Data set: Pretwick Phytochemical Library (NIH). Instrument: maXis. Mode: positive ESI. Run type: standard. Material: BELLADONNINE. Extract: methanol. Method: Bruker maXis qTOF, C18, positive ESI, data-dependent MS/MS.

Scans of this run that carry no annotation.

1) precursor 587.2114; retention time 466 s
(153.1179, 333); (184.8915, 999); (198.0711, 462); (202.9834, 290); (249.1691, 215); (250.8937, 344); (258.8144, 344); (265.1702, 495); (331.8765, 408); (342.0772, 408); (357.1361, 290); (364.8653, 376); (375.1635, 473); (382.2940, 398); (501.3674, 193); (502.3750, 344); (519.2472, 269); (523.2003, 301); (530.9130, 333); (545.3497, 484); (568.5229, 462); (576.0504, 269); (580.4438, 333); (584.3828, 430); (584.8732, 398); (585.3450, 290); (585.3835, 204); (585.4172, 698)

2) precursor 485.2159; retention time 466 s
(107.0857, 999); (184.8895, 520); (185.8976, 541); (195.1354, 937); (209.9957, 916); (227.1977, 603); (228.9561, 978); (260.8066, 729); (295.2228, 624); (304.9033, 895); (311.2997, 833); (319.2295, 708); (372.1626, 479); (413.3223, 271); (426.8650, 624); (441.3323, 271); (447.3399, 937); (480.6977, 333); (482.2436, 687); (483.1357, 603); (483.2800, 916); (483.3120, 603)

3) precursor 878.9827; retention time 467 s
(116.0526, 334); (128.1441, 70); (172.1157, 849); (173.1160, 65); (174.1125, 40); (268.0216, 56); (286.0333, 80); (288.0311, 52); (471.1039, 999); (472.1053, 305); (473.1008, 546); (474.1028, 116); (475.0939, 52)

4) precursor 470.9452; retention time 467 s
(110.0825, 40); (116.0535, 778); (128.1426, 58); (129.9866, 44); (135.9045, 50); (152.1422, 55); (153.1012, 58); (155.0355, 50); (164.0005, 50); (172.1151, 999); (173.1162, 157); (176.0193, 42); (184.8950, 42); (188.0394, 42); (190.0672, 49); (204.1136, 41); (210.1285, 46); (218.0752, 51); (220.0757, 42); (252.0427, 47); (266.0208, 49); (268.0301, 43); (286.0339, 117); (288.0282, 51); (289.1775, 47); (297.0999, 47); (368.0812, 49); (372.4470, 43)

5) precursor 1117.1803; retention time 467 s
(116.0516, 86); (128.1421, 82); (172.1145, 311); (173.1155, 101); (174.1113, 64); (182.7794, 36); (193.0034, 34); (246.1281, 37); (255.7499, 48); (270.0186, 36); (286.0324, 96); (287.0200, 37); (294.9461, 34); (319.2158, 37); (335.8478, 39); (370.9084, 37); (395.1621, 40); (404.2926, 35); (469.7172, 36); (471.1045, 999); (471.1847, 37); (472.1052, 362); (472.7847, 36); (473.1026, 649); (474.0916, 152); (476.1054, 39); (747.8076, 37); (851.0536, 37)

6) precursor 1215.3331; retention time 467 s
(226.9443, 666); (265.9682, 940); (324.8908, 627); (403.8925, 999); (475.8405, 822); (489.7863, 764); (533.0433, 607); (539.2924, 725); (569.3493, 607); (572.7880, 647); (666.5250, 647); (671.4367, 960); (693.4968, 647); (815.1636, 764); (855.6525, 627); (870.6799, 862); (874.8722, 705); (894.6208, 607); (910.8439, 999); (1027.3894, 725); (1113.1428, 666); (1146.9218, 666); (1190.0803, 666); (1196.8597, 607); (1196.9630, 666); (1201.7740, 783); (1201.9741, 705); (1202.1536, 607)

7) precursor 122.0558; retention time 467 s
(106.0660, 659); (106.1322, 83); (107.0730, 999); (108.0755, 280); (108.8435, 242); (120.0808, 257)

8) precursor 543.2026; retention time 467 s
(95.0849, 655); (146.0597, 737); (161.0173, 426); (167.0634, 835); (185.1089, 737); (193.0034, 672); (195.9704, 835); (207.2477, 491); (226.9699, 999); (272.2072, 982); (285.9948, 835); (288.1259, 622); (290.8592, 524); (320.1371, 688); (327.1116, 917); (338.0544, 508); (342.2758, 720); (370.2456, 769); (371.1729, 491); (423.7458, 589); (432.2317, 475); (441.4120, 557); (473.3474, 557); (497.3763, 704); (498.3685, 589); (503.7324, 524); (540.3605, 491); (540.8610, 933)

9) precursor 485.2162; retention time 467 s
(129.9821, 999); (130.9573, 196); (178.7815, 842); (184.8869, 803); (214.2686, 392); (220.9417, 333); (261.1700, 509); (271.0919, 392); (271.2524, 333); (282.8230, 470); (355.3782, 568); (383.2794, 803); (410.0354, 411); (450.1101, 568); (481.7108, 333); (483.2759, 823); (483.3984, 803); (483.6786, 842)

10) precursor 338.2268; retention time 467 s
(95.0868, 410); (102.0872, 280); (112.1110, 559); (135.1145, 460); (184.8854, 440); (191.1773, 999); (202.8790, 460); (202.9977, 200); (325.1725, 50); (328.6504, 50); (336.1543, 370)

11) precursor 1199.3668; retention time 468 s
(134.0986, 289); (205.1215, 266); (212.0197, 250); (219.1743, 999); (220.1770, 361); (221.1785, 255); (270.8724, 250); (357.1402, 250); (362.9332, 250); (537.3947, 605); (538.3409, 255); (540.3746, 255); (675.3673, 366); (731.3810, 389); (731.4348, 377); (732.4230, 300); (791.4726, 266); (899.6031, 277); (899.6584, 322); (900.6052, 250); (909.9074, 300); (921.5761, 505); (922.5900, 622); (923.5959, 316); (926.0195, 255); (952.9026, 250); (980.8248, 272); (1197.7656, 261)

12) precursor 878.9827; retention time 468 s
(112.0647, 32); (116.0527, 169); (128.1435, 53); (172.1157, 581); (173.1178, 154); (174.1073, 44); (208.0766, 36); (231.1045, 31); (268.0241, 46); (270.0370, 31); (286.0367, 84); (287.0375, 41); (289.0373, 33); (328.0050, 30); (365.1319, 31); (471.1029, 999); (471.1980, 32); (472.1061, 353); (473.1011, 573); (474.1053, 139); (475.0956, 71); (877.4410, 35)

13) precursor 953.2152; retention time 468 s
(107.0495, 421); (149.0594, 496); (150.0604, 212); (160.0868, 172); (163.1110, 999); (164.1159, 159); (205.1204, 500); (206.1173, 162); (233.1128, 159); (255.1075, 165); (267.1194, 190); (309.1302, 178); (415.1689, 468); (416.1518, 162); (446.1909, 172); (447.9046, 169); (563.2267, 996); (564.2277, 428); (619.2906, 456); (620.3029, 253); (631.1834, 162); (675.3498, 418); (676.3409, 356); (677.3507, 250); (731.4083, 347); (732.4341, 212); (733.4149, 165); (951.6190, 231)

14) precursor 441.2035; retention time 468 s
(109.0617, 879); (144.0797, 947); (224.1036, 620); (299.1206, 689); (329.1595, 603); (357.1552, 775); (381.1667, 689); (397.1851, 534); (415.3239, 517); (439.4996, 999)

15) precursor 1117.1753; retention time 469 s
(116.0521, 194); (128.1444, 96); (134.8510, 74); (138.0569, 82); (172.0887, 98); (172.1138, 587); (193.7923, 80); (235.2051, 87); (268.0284, 78); (270.0291, 121); (286.0266, 89); (320.0055, 92); (378.1138, 72); (391.0372, 72); (445.0366, 72); (447.8878, 82); (463.2009, 92); (471.1025, 999); (472.0192, 72); (472.1057, 319); (473.0998, 455); (474.1111, 121); (505.7939, 94); (551.3484, 76); (552.8355, 76); (675.5638, 76); (827.7703, 72); (1115.6016, 74)

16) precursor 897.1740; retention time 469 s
(107.0475, 583); (108.0642, 214); (149.0041, 202); (149.0567, 336); (163.1112, 999); (199.8765, 179); (218.1021, 175); (219.1780, 301); (226.9473, 183); (249.1223, 221); (252.8756, 175); (365.1205, 172); (415.1792, 301); (416.1766, 179); (457.1863, 179); (471.2368, 206); (472.2787, 206); (513.5761, 168); (537.4143, 225); (563.2256, 572); (564.2280, 320); (605.9891, 179); (619.2923, 785); (620.2922, 469); (675.3623, 309); (676.3509, 385); (711.2812, 206); (767.3399, 210)

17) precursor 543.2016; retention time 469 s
(134.9989, 212); (146.1006, 362); (184.8924, 462); (185.8788, 399); (192.7961, 350); (271.9676, 474); (316.0233, 399); (331.2535, 412); (342.7732, 325); (346.8162, 312); (351.2483, 375); (355.4084, 362); (362.0162, 375); (371.1693, 512); (432.2484, 337); (434.2452, 500); (457.3554, 362); (461.2283, 474); (493.9267, 574); (503.4423, 500); (509.3496, 637); (531.9963, 162); (537.9900, 487); (539.9953, 999); (540.3674, 899); (541.1568, 412); (541.3744, 337); (541.4902, 225)

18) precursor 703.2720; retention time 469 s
(158.9684, 279); (184.9116, 231); (243.9415, 319); (271.0104, 238); (299.2691, 292); (309.1341, 251); (367.1321, 422); (377.8793, 224); (385.1721, 272); (461.2632, 279); (479.1597, 292); (479.2680, 951); (511.3737, 272); (567.7700, 238); (591.3847, 455); (592.3929, 999); (594.1526, 245); (594.2981, 231); (596.0947, 408); (655.4490, 299); (659.2608, 238); (661.4293, 231); (687.2333, 238); (699.9718, 251); (700.1756, 231); (700.4706, 238); (700.7392, 313); (701.4605, 258)

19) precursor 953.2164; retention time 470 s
(107.0818, 127); (114.0456, 122); (149.0537, 193); (159.0807, 135); (163.1122, 800); (205.1208, 269); (206.0036, 142); (206.1293, 321); (217.0983, 127); (267.1268, 220); (384.1417, 125); (415.1734, 583); (416.1848, 171); (457.1744, 120); (471.2554, 208); (563.2273, 999); (564.2314, 727); (564.2878, 132); (565.2254, 162); (619.2967, 284); (620.2891, 279); (621.3002, 135); (675.3535, 482); (676.3536, 196); (677.3497, 208); (731.4088, 487); (732.4124, 313); (733.4039, 140)

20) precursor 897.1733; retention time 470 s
(107.0492, 714); (133.0636, 179); (149.0599, 272); (160.0946, 204); (163.0646, 225); (163.1114, 982); (164.1124, 340); (201.0876, 332); (205.1220, 213); (206.1277, 353); (213.0907, 255); (219.1692, 208); (231.1037, 183); (249.1226, 225); (288.1602, 217); (364.8662, 225); (415.1760, 463); (551.3118, 213); (563.2205, 999); (565.2450, 272); (619.2863, 638); (620.2908, 710); (639.3860, 191); (675.3505, 816); (675.4116, 208); (676.3604, 455); (703.6030, 268); (731.4187, 187)

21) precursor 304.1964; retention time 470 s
(100.1063, 172); (145.0994, 333); (178.0800, 258); (206.7612, 419); (212.2344, 999); (213.2359, 344); (289.0901, 494); (302.1647, 269)

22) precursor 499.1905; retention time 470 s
(158.9678, 552); (188.0698, 539); (204.0742, 316); (237.0833, 460); (247.0599, 473); (252.8715, 473); (253.8696, 302); (255.1110, 631); (258.0791, 500); (314.8820, 579); (317.6995, 302); (358.1532, 355); (369.2025, 999); (385.1057, 316); (391.2897, 644); (436.2055, 145); (452.3474, 749); (453.3511, 329); (479.2512, 316); (489.0298, 408); (491.2373, 605); (496.3676, 526); (496.4075, 447); (497.3006, 381); (497.3442, 947)

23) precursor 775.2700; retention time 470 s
(95.0734, 488); (133.1600, 624); (147.0768, 556); (155.0680, 409); (162.8969, 488); (218.9320, 579); (267.0869, 669); (284.1538, 443); (298.0962, 409); (302.1302, 476); (307.0765, 476); (353.2136, 431); (408.2487, 511); (471.8426, 454); (496.2257, 704); (499.9524, 420); (551.2850, 500); (553.2856, 454); (607.3373, 976); (620.4103, 420); (641.0529, 511); (663.4160, 999); (703.5185, 488); (708.4502, 567); (709.9682, 545); (716.3781, 431); (717.5217, 443); (772.5837, 443)

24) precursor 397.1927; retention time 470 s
(131.9593, 999); (174.1315, 999); (283.0243, 704); (311.2759, 386); (338.1868, 636); (357.1576, 817); (362.1568, 522)

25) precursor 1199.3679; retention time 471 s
(138.0501, 227); (145.9541, 227); (159.0813, 194); (187.1130, 203); (219.1708, 999); (220.1801, 336); (416.2055, 237); (439.1494, 227); (462.1185, 308); (472.2491, 275); (527.4073, 213); (565.2698, 208); (675.3566, 317); (676.3837, 346); (677.3576, 265); (681.4360, 322); (703.4235, 227); (730.2307, 237); (731.4283, 213); (732.4183, 473); (790.4830, 199); (848.7170, 199); (899.5987, 260); (900.5969, 364); (921.5675, 331); (922.6048, 791); (923.6121, 469); (1180.8660, 199)

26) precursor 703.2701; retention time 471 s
(179.0614, 299); (184.8872, 316); (223.0654, 290); (225.0435, 341); (226.9452, 333); (281.0557, 504); (341.0220, 333); (360.0088, 290); (363.0740, 350); (365.2199, 358); (479.2674, 862); (536.2426, 290); (537.3198, 316); (576.3575, 307); (589.7559, 324); (591.1970, 393); (591.3692, 597); (591.3918, 999); (592.3864, 615); (595.9344, 307); (604.1003, 316); (617.8748, 427); (633.9976, 316); (643.5599, 299); (645.4951, 307); (664.4477, 333); (685.5491, 358); (701.4824, 299)

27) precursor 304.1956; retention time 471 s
(104.9792, 629); (150.0825, 740); (212.2356, 999); (213.2447, 795); (261.1448, 869); (280.3354, 555); (286.1165, 666); (287.1375, 943); (302.1648, 444)

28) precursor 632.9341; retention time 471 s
(109.1013, 720); (111.0432, 720); (207.0361, 720); (209.0254, 879); (223.0683, 779); (226.9553, 999); (227.9549, 779); (229.0078, 740); (229.0349, 899); (241.0901, 740); (266.1408, 779); (266.9922, 819); (268.0045, 740); (287.9981, 999); (291.2089, 879); (299.0695, 939); (301.1727, 759); (360.0314, 720); (361.1161, 720); (417.3022, 759); (516.5717, 919); (531.1161, 759); (546.5788, 740); (561.3812, 819); (568.3726, 819); (586.4255, 720); (599.3841, 759); (630.8744, 879)

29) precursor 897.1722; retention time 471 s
(107.0497, 525); (147.9712, 231); (149.0592, 272); (150.0582, 294); (159.0821, 183); (163.1132, 999); (217.1013, 179); (220.1027, 171); (231.0991, 257); (257.0826, 183); (298.1134, 183); (367.1623, 194); (415.1704, 656); (457.2004, 343); (471.2329, 253); (472.2362, 310); (513.2524, 294); (563.2294, 686); (564.2166, 462); (565.2250, 235); (619.2814, 757); (620.2902, 362); (675.3541, 552); (676.3557, 391); (677.3163, 272); (711.2916, 205); (767.3390, 246); (842.6341, 171)

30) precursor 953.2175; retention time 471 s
(98.9170, 99); (107.0480, 482); (147.0809, 151); (149.0595, 513); (150.0593, 121); (163.1118, 815); (164.8920, 119); (202.0917, 115); (354.1718, 132); (382.1665, 110); (382.4195, 99); (415.1769, 173); (472.2509, 169); (482.2536, 110); (562.7874, 121); (563.2285, 999); (564.2294, 850); (565.2405, 108); (619.2878, 586); (620.2844, 238); (620.2924, 296); (675.3465, 627); (676.3533, 283); (711.2777, 143); (730.3033, 143); (731.4105, 372); (732.4188, 201); (733.4163, 104)

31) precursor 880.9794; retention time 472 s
(116.0542, 140); (128.1452, 64); (131.0874, 70); (145.0587, 90); (146.0720, 68); (172.1159, 333); (173.1166, 82); (187.1048, 62); (203.1768, 79); (264.8631, 71); (265.0704, 61); (268.0240, 78); (272.0238, 68); (286.0310, 67); (303.1135, 62); (318.2603, 68); (374.4400, 62); (392.1130, 67); (447.2695, 71); (471.1023, 999); (472.1018, 163); (473.1023, 404); (473.1868, 87); (474.1106, 237); (475.1018, 90); (476.1036, 96); (537.3677, 71); (712.4659, 65)

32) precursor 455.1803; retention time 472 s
(100.9224, 999); (108.0975, 951); (187.1484, 645); (198.0380, 81); (222.1567, 483); (245.1086, 387); (285.1343, 548); (316.1547, 290); (331.1490, 919); (367.7498, 483); (381.2916, 419); (385.1821, 919); (385.3480, 177); (406.3609, 516); (452.5210, 451); (453.2410, 854)

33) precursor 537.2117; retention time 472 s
(117.0964, 554); (129.9843, 999); (140.1248, 504); (157.1191, 366); (199.1399, 317); (223.0679, 376); (230.1322, 396); (264.2669, 287); (282.3044, 514); (309.1231, 445); (321.6845, 307); (333.6848, 435); (355.1607, 346); (366.1288, 327); (369.1967, 396); (371.1691, 534); (400.7349, 297); (401.2889, 297); (408.8112, 346); (466.8144, 435); (474.2659, 416); (501.9963, 287); (520.2140, 327); (532.2808, 247); (532.9009, 317); (534.3169, 277); (535.2958, 386); (535.3433, 604)

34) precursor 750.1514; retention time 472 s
(173.0535, 135); (217.1097, 120); (219.1320, 144); (233.9978, 153); (251.0736, 120); (317.0465, 120); (379.2030, 144); (387.2161, 129); (426.2610, 120); (436.1175, 126); (436.4168, 123); (487.1908, 132); (497.2895, 150); (572.1213, 144); (611.0309, 120); (620.9496, 120); (677.3059, 129); (693.3464, 269); (694.3292, 165); (694.3475, 174); (695.3441, 583); (709.3776, 999); (709.4853, 138); (710.3779, 888); (711.3738, 984); (712.3727, 248); (713.3784, 180); (747.5065, 174)

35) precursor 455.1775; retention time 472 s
(129.9843, 999); (156.9470, 510); (170.9861, 958); (184.8907, 836); (184.9140, 550); (204.0795, 571); (226.0504, 816); (271.8461, 591); (288.3016, 611); (311.2964, 795); (371.1615, 816); (378.6606, 877); (385.2653, 387); (389.2563, 856); (409.2983, 693)

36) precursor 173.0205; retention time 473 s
(107.0466, 588); (125.9589, 621); (127.8534, 366); (143.0709, 266); (144.0820, 300); (145.0728, 377); (156.0690, 433); (157.0920, 733); (159.0886, 943); (160.0993, 999); (171.1084, 333)

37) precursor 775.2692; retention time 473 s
(107.9690, 511); (175.8161, 654); (187.7939, 428); (263.8724, 440); (267.0914, 737); (285.1034, 999); (295.1444, 428); (362.3797, 416); (371.1653, 404); (431.0946, 654); (436.1882, 404); (462.8110, 571); (478.1966, 416); (487.3755, 488); (505.3731, 440); (551.2930, 428); (607.3124, 464); (663.4053, 464); (664.4316, 416); (695.4952, 476); (706.2968, 428); (706.5242, 404); (709.4898, 583); (720.5273, 440); (772.0186, 416); (772.4444, 488); (773.3851, 428); (773.5030, 464)

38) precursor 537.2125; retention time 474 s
(145.0105, 520); (172.8650, 452); (181.1149, 725); (184.8923, 752); (208.0881, 506); (228.7906, 438); (252.8744, 520); (259.0996, 602); (264.2702, 479); (275.1474, 506); (282.2810, 493); (302.8046, 561); (325.9859, 588); (354.2311, 876); (367.2150, 452); (372.0593, 561); (399.2860, 588); (413.2053, 889); (455.3018, 493); (483.3023, 438); (507.2765, 533); (516.3356, 533); (519.2022, 438); (534.3297, 999); (534.4451, 479); (534.8260, 698); (535.2466, 479); (535.3636, 493)

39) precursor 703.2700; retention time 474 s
(198.8255, 420); (228.9472, 420); (265.9716, 409); (309.1301, 420); (349.1179, 420); (461.2496, 477); (479.2602, 511); (480.2618, 454); (501.3277, 466); (508.8690, 443); (528.3759, 409); (533.3651, 431); (570.3376, 397); (591.3915, 999); (592.3801, 704); (592.5742, 522); (595.5156, 511); (624.7694, 511); (630.7833, 454); (647.4575, 488); (664.8314, 431); (664.9391, 659); (670.9470, 466); (697.9276, 466); (699.4216, 409); (700.3694, 534); (700.4800, 466); (701.5813, 488)

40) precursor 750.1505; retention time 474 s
(94.9762, 138); (171.1266, 150); (235.1013, 153); (251.1115, 169); (269.0869, 141); (317.0536, 165); (347.1683, 138); (415.1657, 132); (471.1331, 153); (481.4140, 156); (557.1959, 169); (580.0032, 138); (664.4241, 156); (664.9397, 156); (677.2978, 135); (691.4177, 141); (693.3564, 364); (694.3383, 608); (695.3370, 196); (695.3555, 165); (695.3666, 187); (696.3421, 187); (709.3793, 891); (710.3826, 915); (711.1714, 178); (711.3773, 999); (712.3782, 493); (725.4828, 138)

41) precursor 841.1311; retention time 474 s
(107.0515, 479); (119.0102, 251); (163.1118, 637); (164.1182, 421); (165.1218, 356); (203.0743, 292); (205.1243, 269); (213.0942, 292); (218.1079, 245); (219.1734, 432); (220.1880, 286); (221.1666, 263); (267.1186, 245); (351.1513, 292); (362.9218, 263); (411.2576, 251); (415.1697, 602); (416.2045, 269); (457.1936, 333); (563.2228, 999); (564.2216, 280); (619.2878, 748); (620.2971, 497); (699.4006, 286); (711.2853, 409); (823.0814, 251); (838.5876, 415); (839.5883, 356)

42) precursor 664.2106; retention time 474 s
(158.9656, 377); (164.9786, 367); (211.1800, 418); (226.9490, 418); (257.2640, 367); (264.1958, 479); (272.8643, 449); (283.2591, 326); (310.1282, 326); (311.2887, 336); (327.0829, 428); (340.1142, 336); (439.1820, 367); (451.2890, 449); (476.1012, 336); (539.0059, 714); (549.3686, 510); (550.7316, 326); (552.3441, 367); (560.4046, 449); (577.3699, 336); (597.3043, 428); (660.5277, 408); (661.3363, 367); (661.4529, 999); (661.6074, 367); (661.7764, 408); (662.4597, 550)

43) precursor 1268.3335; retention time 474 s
(119.0862, 141); (219.1703, 95); (265.8612, 86); (648.8204, 135); (676.4797, 78); (826.9687, 72); (899.5866, 112); (921.5612, 107); (1011.3133, 112); (1140.3260, 69); (1156.3643, 75); (1177.7131, 66); (1185.9921, 104); (1191.2825, 83); (1194.1005, 81); (1196.2816, 101); (1198.8645, 86); (1199.7701, 999); (1200.5809, 83); (1200.7703, 795); (1201.7874, 409); (1202.4574, 69); (1202.6954, 89); (1202.7500, 187); (1202.7987, 98); (1203.7415, 83); (1203.7898, 75); (1234.5537, 81)

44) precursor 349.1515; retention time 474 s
(96.1290, 132); (203.0062, 999); (277.1749, 762); (318.1212, 578)

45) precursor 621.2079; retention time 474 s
(133.0932, 265); (149.0624, 282); (170.9497, 384); (203.0998, 418); (220.1821, 299); (242.9567, 435); (243.9660, 359); (248.1682, 316); (266.7901, 265); (309.3331, 384); (311.3105, 376); (334.0958, 273); (339.1202, 350); (341.3008, 350); (356.1291, 324); (448.3090, 410); (457.3553, 307); (499.3155, 359); (531.3629, 290); (535.0717, 333); (583.2479, 324); (584.8256, 333); (605.9399, 282); (617.4466, 341); (618.4420, 606); (618.4600, 512); (619.3287, 478); (619.4465, 999)

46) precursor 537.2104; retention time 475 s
(141.0854, 960); (191.0289, 646); (211.0934, 666); (253.0550, 724); (273.1605, 548); (282.2645, 803); (286.8135, 705); (302.8083, 900); (309.0743, 881); (337.8059, 999); (369.2126, 666); (371.1621, 646); (377.2138, 509); (381.3417, 803); (395.6952, 392); (413.2662, 196); (469.3941, 568); (535.2976, 763); (535.3483, 196); (535.3805, 274); (535.4128, 431); (535.4450, 215)

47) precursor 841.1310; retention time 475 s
(107.0465, 465); (108.0566, 216); (149.0599, 189); (161.0528, 226); (163.1117, 999); (219.0968, 203); (290.2042, 230); (415.1725, 193); (416.1885, 216); (422.7103, 221); (429.2621, 180); (433.6856, 230); (466.2000, 212); (489.3639, 180); (513.2381, 203); (563.2251, 571); (564.2202, 354); (606.3960, 230); (619.2842, 424); (620.2888, 359); (651.6273, 189); (657.1718, 189); (673.4397, 221); (675.3297, 230); (838.6038, 184); (839.4702, 207); (839.5541, 322); (839.6279, 373)

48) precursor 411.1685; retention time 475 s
(159.1113, 755); (185.8842, 932); (194.1804, 622); (204.0814, 843); (224.0531, 999); (225.1507, 733); (317.9298, 599); (371.1694, 910); (372.1593, 644); (409.3389, 622)

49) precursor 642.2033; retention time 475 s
(104.9811, 512); (109.9824, 525); (121.0183, 500); (130.0979, 551); (133.0864, 628); (137.0051, 487); (144.0750, 807); (153.0068, 551); (155.0207, 589); (208.0997, 641); (228.1410, 500); (256.1385, 525); (274.1449, 615); (284.1267, 743); (284.2752, 487); (288.0248, 500); (293.1477, 615); (301.1827, 512); (392.3451, 512); (419.1048, 525); (446.2678, 487); (469.3423, 500); (558.3432, 487); (561.4136, 576); (562.2675, 512); (606.6068, 602); (639.4106, 999); (640.4473, 551)

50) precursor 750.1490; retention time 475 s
(189.0972, 150); (226.9551, 132); (267.0764, 127); (279.0769, 121); (296.0719, 138); (393.2721, 121); (413.2662, 130); (441.3120, 115); (443.2793, 127); (447.1600, 121); (489.1922, 158); (514.4788, 138); (547.8912, 141); (605.0000, 138); (653.2944, 219); (653.3168, 138); (655.3261, 121); (664.9755, 132); (679.4235, 118); (679.4858, 204); (693.3237, 161); (693.3398, 130); (695.3349, 282); (696.3593, 127); (709.3801, 999); (710.3822, 371); (711.3660, 553); (712.3898, 291)

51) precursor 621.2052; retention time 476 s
(163.1126, 622); (184.8897, 786); (199.9947, 671); (220.1852, 622); (222.1475, 589); (226.9851, 704); (242.9537, 655); (264.8855, 622); (273.1276, 639); (281.9503, 606); (310.7210, 671); (312.2772, 688); (355.1572, 769); (388.1618, 786); (393.2523, 671); (477.3008, 786); (485.3612, 737); (510.6668, 688); (521.1953, 655); (538.4146, 933); (542.1483, 819); (571.4888, 753); (614.3370, 639); (618.3565, 769); (618.4085, 786); (618.4730, 933); (619.3775, 999); (619.4230, 769)
